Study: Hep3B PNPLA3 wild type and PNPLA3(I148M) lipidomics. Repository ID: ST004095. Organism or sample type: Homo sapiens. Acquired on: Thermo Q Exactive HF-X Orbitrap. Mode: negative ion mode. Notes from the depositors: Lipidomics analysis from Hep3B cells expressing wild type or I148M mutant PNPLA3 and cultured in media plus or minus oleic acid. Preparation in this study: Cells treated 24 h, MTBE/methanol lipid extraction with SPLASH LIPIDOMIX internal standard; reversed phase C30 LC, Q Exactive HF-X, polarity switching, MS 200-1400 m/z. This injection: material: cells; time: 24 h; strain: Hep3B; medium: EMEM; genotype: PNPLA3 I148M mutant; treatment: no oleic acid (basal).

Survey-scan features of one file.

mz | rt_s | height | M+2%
205.8392 | 50 | 4.4e6 | -
207.8362 | 50 | 4.3e6 | -
248.1032 | 51 | 3.3e5 | -
212.9697 | 51 | 8.9e5 | -
248.9603 | 52 | 1.7e6 | -
316.9477 | 52 | 9.6e5 | -
211.9733 | 52 | 4.2e5 | -
302.1009 | 52 | 4.1e5 | -
384.9353 | 52 | 3.8e5 | -
369.0437 | 52 | 3.4e5 | -
244.9079 | 54 | 6.1e5 | 89
222.9779 | 56 | 8.4e5 | -
305.1183 | 59 | 5.6e5 | -
411.1602 | 59 | 3.5e5 | 5
265.1479 | 69 | 1.4e6 | 5
293.1759 | 70 | 3.6e5 | 3
239.1286 | 70 | 3.5e5 | -
297.1529 | 71 | 1.5e6 | 5
309.1741 | 77 | 4.1e5 | -
265.1479 | 80 | 1.4e6 | 5
309.1741 | 91 | 5.3e5 | -
311.1686 | 95 | 2.7e6 | 4
555.2726 | 97 | 6.8e5 | 6
353.2003 | 98 | 3.2e5 | 4
293.1793 | 107 | 4.2e5 | 4
325.1842 | 112 | 1.3e6 | 5
500.2783 | 115 | 4.6e5 | 5
509.2884 | 133 | 4.9e5 | 5
339.1998 | 135 | 5.1e5 | 5
540.3306 | 155 | 1.0e7 | 6
480.3095 | 155 | 1.2e6 | 5
248.9602 | 157 | 2.4e6 | -
226.9781 | 157 | 4.6e5 | -
452.2781 | 158 | 7.3e6 | 3
573.3901 | 163 | 1.3e7 | 7
513.3688 | 163 | 1.2e6 | 6
572.3840 | 163 | 8.7e5 | -
566.3462 | 164 | 1.7e6 | 6
485.3377 | 166 | 6.7e6 | 4
484.3315 | 167 | 4.1e5 | -
478.2938 | 168 | 3.0e6 | 4
554.3463 | 192 | 3.4e5 | 7
466.2938 | 195 | 4.4e5 | 5
327.2329 | 209 | 4.0e5 | -
568.3619 | 239 | 9.6e6 | 6
508.3407 | 239 | 1.0e6 | 6
248.9602 | 242 | 3.6e6 | -
226.9781 | 242 | 5.2e5 | -
548.2970 | 243 | 3.7e5 | -
480.3094 | 244 | 1.4e7 | 5
506.3250 | 249 | 3.4e5 | -
745.6104 | 317 | 1.1e6 | 14
384.9352 | 317 | 4.4e5 | -
725.6416 | 318 | 3.8e5 | 13
248.9602 | 319 | 3.4e6 | 1
859.5875 | 326 | 7.4e5 | -
226.9781 | 328 | 5.4e5 | -
762.6004 | 329 | 7.1e5 | 14
281.2485 | 329 | 4.3e5 | -
813.5977 | 329 | 2.6e6 | 14
793.6290 | 329 | 7.5e5 | 14
860.5904 | 329 | 4.4e5 | -
465.3043 | 357 | 1.8e6 | 3
508.3408 | 366 | 5.2e5 | 5
813.5979 | 371 | 1.0e6 | -
859.5877 | 371 | 3.4e5 | 23
793.6292 | 376 | 3.4e5 | 15
492.3460 | 405 | 5.6e5 | -
813.5979 | 428 | 2.5e6 | 14
859.5878 | 428 | 8.8e5 | 24
793.6292 | 428 | 8.0e5 | 14
762.6007 | 429 | 6.7e5 | -
384.9353 | 429 | 5.0e5 | -
745.6105 | 449 | 1.3e6 | 18
226.9781 | 449 | 8.3e5 | -
933.4900 | 449 | 6.4e5 | 20
725.6416 | 449 | 4.2e5 | 15
865.5028 | 450 | 2.1e7 | 16
813.5978 | 450 | 5.1e6 | 17
793.6290 | 450 | 1.7e6 | 12
859.5877 | 450 | 7.7e5 | 27
763.6041 | 450 | 3.5e5 | -
791.4874 | 457 | 1.0e6 | 14
536.3722 | 464 | 7.5e5 | 7
841.5030 | 465 | 4.4e5 | -
867.5186 | 472 | 7.3e5 | 17
817.5032 | 476 | 1.1e6 | 14
843.5184 | 477 | 3.2e5 | 20
805.5035 | 495 | 5.7e5 | 16
228.9055 | 497 | 4.1e5 | -
843.5187 | 497 | 3.9e5 | 19
867.5187 | 498 | 1.3e6 | 18
855.5036 | 504 | 4.0e5 | 15
381.3376 | 504 | 3.3e5 | -
796.5140 | 512 | 1.2e6 | 12
446.3765 | 517 | 4.2e5 | 5
708.4606 | 518 | 3.7e5 | 10
823.5329 | 525 | 8.4e5 | -
793.5030 | 526 | 6.4e6 | 13
248.9602 | 526 | 4.7e6 | -
